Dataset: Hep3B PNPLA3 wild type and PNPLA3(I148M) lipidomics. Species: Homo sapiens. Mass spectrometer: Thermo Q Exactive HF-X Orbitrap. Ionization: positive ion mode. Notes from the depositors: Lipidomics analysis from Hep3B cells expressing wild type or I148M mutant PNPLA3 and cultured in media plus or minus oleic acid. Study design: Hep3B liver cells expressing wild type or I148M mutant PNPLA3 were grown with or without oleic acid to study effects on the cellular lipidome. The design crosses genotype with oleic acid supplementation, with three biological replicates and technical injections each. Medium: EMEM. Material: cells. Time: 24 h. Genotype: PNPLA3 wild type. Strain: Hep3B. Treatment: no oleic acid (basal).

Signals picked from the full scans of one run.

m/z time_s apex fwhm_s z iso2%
311.255 152 6.1e5 21 1 -
556.441 153 2.6e6 17 1 7
610.371 154 5.8e5 8 1 -
534.295 155 1.3e6 8 1 -
499.587 155 1.0e6 8 - -
493.123 155 1.0e6 7 - -
502.347 155 6.8e5 8 1 -
991.671 155 5.8e5 7 1 -
512.415 156 3.1e6 16 1 7
286.310 156 4.9e5 8 - -
313.273 158 1.5e6 6 1 -
476.274 158 1.5e6 6 1 -
229.674 158 9.4e5 235 - -
436.281 158 7.4e5 5 1 -
478.329 158 7.0e5 11 1 -
468.389 158 2.9e6 14 1 -
425.266 158 5.0e5 7 1 -
415.320 158 4.9e5 15 1 -
424.363 160 1.9e6 14 1 26
628.499 160 1.3e6 86 - -
246.243 160 5.9e5 499 - -
584.473 161 1.4e6 111 - -
492.389 161 5.4e5 7 1 -
351.250 161 5.2e5 5 - -
352.245 161 4.8e5 20 1 -
380.337 162 1.5e6 13 1 -
469.313 162 1.4e6 15 1 -
672.525 162 1.2e6 64 1 -
401.266 162 7.3e5 13 - -
550.374 162 5.3e5 10 - -
595.379 162 5.0e5 21 - -
408.368 162 5.0e5 26 - -
363.310 163 9.7e5 13 - -
525.859 163 7.0e5 11 - -
532.977 163 6.3e5 10 - -
544.337 164 1.6e6 12 1 -
760.578 164 7.1e5 46 1 -
567.355 164 6.2e5 12 1 -
681.342 164 5.6e5 20 - -
511.388 164 5.0e5 7 - -
585.476 164 5.0e5 86 - -
716.551 165 7.9e5 70 - -
509.334 166 8.0e5 6 1 -
336.310 166 7.3e5 12 1 -
319.284 166 6.4e5 13 - -
346.333 166 5.5e5 8 1 -
594.376 167 1.4e6 24 - -
486.346 167 1.1e6 6 - -
360.362 168 1.4e6 13 1 -
502.289 168 4.9e5 9 1 -
629.502 168 4.8e5 66 - -
297.240 168 5.6e5 13 - -
330.300 171 5.0e5 12 1 -
420.332 172 1.8e6 14 1 -
425.287 173 8.8e5 13 1 -
650.438 174 8.8e5 11 1 9
654.332 175 1.5e6 13 1 8
637.305 175 1.3e6 10 1 9
682.365 175 4.9e5 19 1 -
376.263 177 6.8e5 11 1 -
480.345 183 1.5e6 14 1 -
622.408 188 8.8e5 22 1 9
634.408 188 4.9e5 14 1 -
482.361 190 2.0e6 13 1 5
344.316 190 5.3e5 14 1 -
408.293 192 3.3e6 10 1 4
470.215 192 1.2e6 10 1 49
468.309 195 8.2e5 7 1 -
358.368 197 5.8e5 12 1 -
666.434 200 6.3e5 10 1 8
508.376 200 5.6e5 13 1 -
536.371 201 6.8e5 13 1 -
554.176 207 1.1e6 7 1 32
371.101 207 6.7e5 7 1 17
698.460 213 4.8e5 15 1 9
716.551 221 9.0e5 69 - -
672.525 225 1.4e6 56 1 10
628.499 228 1.9e6 25 1 9
428.373 229 1.2e6 9 1 -
651.442 231 1.9e6 26 1 -
584.473 232 2.5e6 19 1 7
650.439 233 4.9e6 26 - -
271.151 233 4.8e5 60 - -
540.447 235 3.2e6 18 1 6
496.420 240 3.0e6 17 1 5
530.378 240 6.2e5 10 1 -
562.326 240 1.0e6 10 1 -
676.454 240 8.2e5 19 - -
527.898 241 7.2e5 11 - -
520.878 241 7.2e5 12 - -
674.439 241 6.9e5 12 1 -
1047.733 241 4.9e5 7 1 21
672.420 241 4.8e5 13 1 -
379.281 242 2.4e6 6 1 4
743.560 242 7.1e5 6 1 -
506.360 242 4.9e5 13 1 -
504.306 243 1.8e6 8 1 -
341.305 243 1.3e6 8 1 -
524.407 243 8.8e5 14 - -
352.245 243 6.6e5 20 - -
550.386 244 3.6e6 11 1 6
452.394 244 2.2e6 16 1 -
464.314 244 6.0e5 8 - -
538.444 244 5.0e5 8 1 -
406.329 244 4.8e5 23 - -
408.368 248 1.6e6 14 1 4
391.341 248 7.2e5 13 1 -
508.340 250 6.3e5 8 1 -
364.342 254 7.3e5 13 1 -
430.364 271 5.8e6 14 1 4
228.196 271 3.6e6 13 1 -
431.384 271 3.1e6 14 1 5
226.180 271 3.0e6 9 1 -
408.308 271 2.8e6 13 1 3
209.154 271 1.3e6 13 1 -
538.387 271 1.2e6 13 1 7
424.282 271 1.0e6 13 1 -
244.191 271 7.4e5 14 1 -
250.178 271 5.7e5 14 1 -
459.379 271 5.4e5 13 1 -
270.243 271 5.2e5 14 1 -
508.376 284 1.1e6 18 1 -
466.329 288 5.0e5 9 1 -
678.470 290 4.8e5 24 - -
628.194 295 1.3e6 8 1 41
510.392 296 1.4e6 17 1 4
538.387 297 2.5e6 15 1 6
228.196 299 3.2e6 12 1 -
430.364 299 3.1e6 13 1 4
431.384 299 1.7e6 13 1 4
244.191 299 1.6e6 13 1 -
408.308 299 1.4e6 8 1 -
226.180 299 1.1e6 8 1 -
424.282 299 5.3e5 14 - -
250.178 299 5.0e5 8 - -
209.154 299 4.9e5 13 1 -
284.295 319 1.7e6 12 1 -
429.210 322 1.3e6 6 1 8
424.255 322 5.4e5 11 1 -
352.245 329 5.8e5 25 - -
666.601 330 1.0e6 34 - -
747.682 331 1.2e6 19 1 5
760.695 331 5.0e5 17 1 -
745.656 332 4.8e6 7 - -
725.687 333 8.0e5 8 1 -
868.645 338 5.2e5 12 2 -
435.321 339 5.2e6 17 1 6
464.373 339 8.5e5 15 - -
422.326 339 5.3e5 15 1 -
450.357 341 1.9e6 16 - -
819.516 345 3.4e6 12 1 20
464.337 345 2.5e6 15 1 -
520.436 345 1.1e6 14 - -
451.361 345 5.9e5 15 1 -
798.587 346 5.8e6 10 1 19
209.081 346 2.1e6 11 1 -
279.159 346 2.0e6 12 1 -
490.389 346 5.9e5 15 1 -
408.310 346 5.3e5 10 1 -
787.569 346 5.2e5 13 - -
783.574 348 7.1e5 5 1 17
393.297 356 3.3e6 9 1 3
371.315 356 9.6e5 12 1 -
416.373 356 5.4e5 8 1 -
388.342 356 5.4e5 12 1 -
552.402 364 2.4e6 17 1 6
510.355 366 7.0e5 7 1 -
747.678 368 1.1e6 29 - -
665.597 371 2.1e6 32 - -
683.608 371 1.7e6 32 1 15
718.646 371 1.2e6 71 1 -
739.573 371 1.1e6 22 1 -
725.608 371 9.4e5 16 - -
700.606 372 7.9e5 23 - -
759.672 372 6.9e5 16 - -
760.691 373 5.6e5 27 1 -
703.628 373 5.0e6 24 1 -
679.635 373 5.2e5 19 1 -
724.604 374 3.4e6 16 - -
658.510 374 1.9e6 439 1 9
699.603 374 1.5e6 19 - -
926.688 374 6.1e5 6 2 -
526.431 375 2.4e6 413 1 -
725.687 375 1.8e6 19 1 12
571.461 375 8.4e5 264 - -
483.408 375 5.3e5 258 1 -
367.336 376 1.5e6 9 1 -
615.487 376 8.8e5 257 - -
401.341 381 1.1e6 7 1 -
702.214 384 1.8e6 6 1 51
729.224 384 5.9e5 6 1 42
699.603 390 1.7e6 77 1 -
739.573 390 1.2e6 62 1 18
759.672 390 8.0e5 93 1 -
570.457 391 2.5e6 299 - -
747.677 391 1.1e6 58 1 -
790.588 391 6.9e5 253 1 -
721.584 391 5.2e5 40 1 -
702.536 392 1.4e6 263 1 -
666.601 392 1.1e6 77 - -
614.484 393 2.3e6 313 - -
662.497 393 5.2e5 7 3 -
679.635 393 4.8e5 74 - -
703.628 396 4.9e6 77 1 8
682.653 397 4.6e6 77 1 -
312.326 397 1.9e6 8 1 -
725.687 397 1.6e6 37 - -
743.640 397 4.9e5 39 1 -
726.688 399 7.1e5 36 - -
482.405 402 1.9e6 392 - -
494.360 406 1.7e6 9 1 -
217.105 408 6.2e5 197 - -
482.324 412 1.1e6 38 - -
463.353 415 1.4e6 27 - -
538.423 416 1.4e6 15 - -
458.274 417 4.8e5 32 - -
464.356 418 5.0e5 27 - -
858.527 421 6.3e5 6 1 17
859.605 421 1.2e6 22 1 22
457.271 424 1.7e6 30 - -
441.297 425 6.0e6 33 1 -
419.315 425 5.6e6 32 1 4
464.373 425 1.6e6 32 - -
729.650 425 1.2e6 34 1 18
760.692 425 7.3e5 56 - -
492.368 425 5.6e5 35 1 -
478.389 425 5.6e5 35 1 -
665.597 429 2.4e6 77 - -
683.608 429 2.2e6 77 - -
718.646 429 1.5e6 77 1 15
352.245 429 6.8e5 8 1 -
312.326 429 6.7e5 8 1 -
406.329 429 4.8e5 12 1 -
338.341 436 3.9e6 9 1 3
360.323 436 1.5e6 9 1 -
675.676 436 6.4e5 6 1 -
470.420 437 1.2e6 10 1 -
492.402 437 1.2e6 11 1 -
784.512 445 6.2e5 5 1 -
776.232 447 1.5e6 5 1 56
889.498 449 4.2e6 5 1 21
729.650 449 1.3e6 20 1 16
849.506 449 1.2e6 5 1 15
684.612 449 1.1e6 77 - -
905.466 449 7.6e5 6 1 24
911.481 449 7.1e5 7 1 20
290.269 450 5.5e5 217 - -
747.677 451 1.0e6 26 - -
218.211 451 5.0e5 492 - -
810.528 456 3.3e6 8 1 15
606.449 456 1.0e6 14 1 -
564.402 456 7.3e5 7 1 -
311.258 457 1.4e6 12 1 -
793.501 457 8.5e5 7 1 16
815.483 457 4.9e5 7 1 17
673.528 458 1.7e6 12 1 9
814.559 459 9.1e5 15 - -
650.475 461 1.7e6 15 1 9
815.562 461 4.9e5 14 - -
580.434 463 8.5e5 12 1 -
860.543 465 1.2e6 6 1 -
538.387 465 1.0e6 6 1 -
886.559 471 2.5e6 6 1 16
387.290 471 9.4e5 6 1 -
869.532 471 5.1e5 6 1 -
337.274 474 1.0e6 9 1 -
819.517 474 5.6e5 8 1 -
836.544 475 2.3e6 9 1 17
862.559 476 5.3e5 7 1 17
776.523 477 4.8e5 25 1 -
778.513 484 4.8e5 6 1 21
661.527 488 1.0e6 11 1 10
824.542 495 1.2e6 7 1 15
325.273 495 5.9e5 8 1 -
822.564 496 8.8e5 15 1 -
798.564 497 3.0e6 21 1 -
886.559 497 2.8e6 6 1 18
385.273 497 1.6e6 11 - -
862.559 497 9.4e5 12 1 19
869.532 497 5.6e5 6 1 18
387.289 498 9.3e5 6 1 -
824.579 498 8.1e5 31 1 -
677.494 502 7.8e5 26 1 -
852.553 503 2.2e6 13 1 22
874.542 504 5.8e5 6 1 16
676.491 505 1.9e6 44 - -
800.575 505 7.9e5 19 1 18
772.549 505 6.9e5 20 1 -
597.488 505 5.6e5 6 1 -
719.570 506 5.8e5 17 1 -
664.491 507 1.1e6 14 1 11
687.543 509 8.5e5 20 1 13
788.545 510 5.3e5 13 1 -
774.504 512 1.8e6 13 1 -
522.392 512 7.1e5 9 1 -
850.250 513 1.0e6 5 1 72
679.574 515 1.3e6 21 1 -
717.554 516 2.5e6 10 1 -
429.372 516 1.6e6 7 - -
430.379 516 1.3e6 8 1 -
469.365 516 1.2e6 6 1 8
448.390 516 7.1e5 8 1 -
698.511 516 6.2e5 18 - -
710.475 518 4.0e6 6 1 11
271.151 520 7.6e5 163 - -
747.675 520 5.3e5 15 1 -
888.575 522 1.0e6 8 1 16
352.245 522 6.5e5 22 1 -
828.553 523 3.8e6 15 1 -
658.596 524 2.9e6 25 - -
520.433 524 7.5e5 9 1 -
313.273 525 6.2e6 7 1 3
795.516 525 3.5e6 7 1 13
668.464 525 5.8e5 7 1 -
817.498 526 2.0e6 7 1 17
498.451 526 9.6e5 10 1 -
777.506 526 6.4e5 6 - -
800.519 527 4.9e6 18 1 -
798.563 527 2.8e6 13 1 -
639.582 527 1.4e6 24 - -
1169.715 527 7.7e5 5 1 29
724.528 527 6.9e5 18 1 -
726.506 527 6.8e5 38 - -
566.454 528 3.2e6 19 1 8
690.506 528 2.1e6 40 - -
595.472 528 1.4e6 6 1 -
758.472 528 1.3e6 7 1 -
1022.662 528 6.6e5 7 1 -
816.493 528 4.8e5 19 - -
874.543 529 4.0e6 6 1 21
597.487 529 3.5e6 5 1 9
857.517 529 1.5e6 5 1 -
659.599 529 7.9e5 25 - -
822.571 529 6.7e5 7 1 -
879.498 529 6.0e5 5 1 -
657.592 531 6.5e6 23 - -
637.624 531 1.3e6 25 1 13
674.619 531 9.0e5 23 - -
802.525 531 8.5e5 21 - -
854.569 532 4.9e6 11 1 25
860.485 532 4.8e5 11 1 -
640.585 533 6.6e5 25 - -
285.242 533 5.7e5 16 - -
330.264 533 5.1e5 26 - -
865.496 534 1.0e6 12 1 -
845.519 534 9.9e5 12 - -
721.501 534 6.8e5 10 1 -
738.529 534 1.3e6 8 1 -
866.588 534 5.2e5 10 - -
717.612 534 5.1e5 66 1 -
1659.083 535 6.7e5 9 1 65
883.532 535 6.1e5 9 1 -
573.487 535 5.7e5 7 1 -
860.609 535 5.0e5 11 1 -
843.514 536 6.1e6 12 1 -
900.558 536 2.5e6 8 1 23
803.521 536 2.4e6 11 - -
722.532 536 2.2e6 12 - -
859.482 536 1.0e6 12 - -
712.527 536 9.0e5 12 1 -
649.519 536 7.3e5 10 1 -
914.590 536 7.1e5 6 1 -
702.506 537 5.2e6 16 1 -
878.568 537 2.4e6 9 1 19
623.502 537 1.8e6 8 1 13
750.563 537 1.5e6 10 1 -
782.543 537 7.0e5 17 - -
697.525 538 4.0e6 8 1 8
713.496 538 5.7e5 8 1 -
724.489 538 5.1e5 13 - -
826.533 539 5.7e5 6 1 -
804.478 540 5.4e5 7 1 -
657.592 545 4.3e6 26 1 -
684.611 545 1.1e6 81 - -
764.543 545 4.0e6 18 1 -
311.258 545 3.0e6 20 1 -
747.516 545 1.7e6 15 1 11
639.582 545 1.2e6 22 - -
772.548 545 1.0e6 16 1 -
769.499 545 8.3e5 16 1 -
808.512 547 1.2e6 10 1 -
680.577 547 4.8e5 12 - -
888.559 548 6.5e5 6 1 -
246.101 548 5.3e5 31 - -
611.503 548 4.9e5 7 1 -
678.560 549 1.0e6 5 - -
706.479 549 9.1e5 7 1 -
682.519 549 6.0e5 12 - -
214.421 549 5.4e5 7 - -
663.639 549 5.1e5 65 - -
691.509 550 8.5e5 43 - -
786.527 550 8.2e5 6 1 -
1356.007 550 5.1e5 7 1 -
1153.719 551 2.3e6 5 1 24
864.574 551 1.8e6 8 1 -
814.559 551 1.4e6 12 1 -
678.575 551 1.2e6 14 - -
679.576 551 9.7e5 19 - -
637.624 551 9.4e5 32 1 -
797.531 551 5.4e5 12 - -
